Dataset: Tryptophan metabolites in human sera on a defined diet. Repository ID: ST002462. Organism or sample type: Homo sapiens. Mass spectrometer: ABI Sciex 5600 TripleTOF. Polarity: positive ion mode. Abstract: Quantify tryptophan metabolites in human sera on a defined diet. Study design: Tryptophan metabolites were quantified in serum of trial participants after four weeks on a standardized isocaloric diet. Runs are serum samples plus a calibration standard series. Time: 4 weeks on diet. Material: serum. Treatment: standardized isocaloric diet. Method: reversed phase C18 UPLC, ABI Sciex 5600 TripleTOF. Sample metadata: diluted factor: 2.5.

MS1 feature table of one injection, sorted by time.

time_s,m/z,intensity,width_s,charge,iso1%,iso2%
28,185.209,1.3e2,21,-,-,-
28,261.178,1.2e2,18,-,-,-
28,373.143,1.2e2,14,-,-,-
28,184.116,1.2e2,28,-,-,-
28,195.971,1.0e2,11,-,-,-
28,133.040,9.9e1,18,-,-,-
28,180.120,9.9e1,30,-,-,-
28,153.142,9.9e1,23,-,-,-
28,157.080,7.7e1,18,-,-,-
28,139.088,7.2e1,23,-,-,-
28,255.261,5.9e1,37,-,-,-
28,132.114,5.6e1,28,-,-,-
28,105.042,5.0e1,25,-,-,-
28,123.091,4.8e1,23,-,-,-
30,303.921,1.1e2,14,-,-,-
30,279.189,6.2e1,23,-,-,-
30,84.003,4.7e1,28,-,-,-
30,127.984,3.7e1,18,-,-,-
32,123.065,2.2e2,37,-,-,-
32,143.131,1.6e2,7,-,-,-
32,143.949,1.4e2,14,-,-,-
32,177.071,8.8e1,21,-,-,-
32,197.929,7.9e1,14,-,-,-
32,133.942,4.9e1,32,-,-,-
35,103.047,6.0e1,18,-,-,-
35,158.168,5.9e1,25,-,-,-
35,153.106,4.9e1,9,-,-,-
35,156.082,4.6e1,18,-,-,-
37,118.097,3.4e2,18,-,-,-
37,279.123,3.3e2,12,-,-,-
37,465.503,2.9e2,16,-,-,-
37,262.887,2.8e2,9,-,-,-
37,143.046,2.4e2,11,-,-,-
37,173.096,2.3e2,18,-,-,-
37,84.051,2.2e2,11,-,-,-
37,249.214,2.1e2,14,-,-,-
37,158.133,1.9e2,9,-,-,-
37,241.911,1.8e2,12,-,-,-
37,113.142,1.8e2,9,-,-,-
37,158.017,1.7e2,21,-,-,-
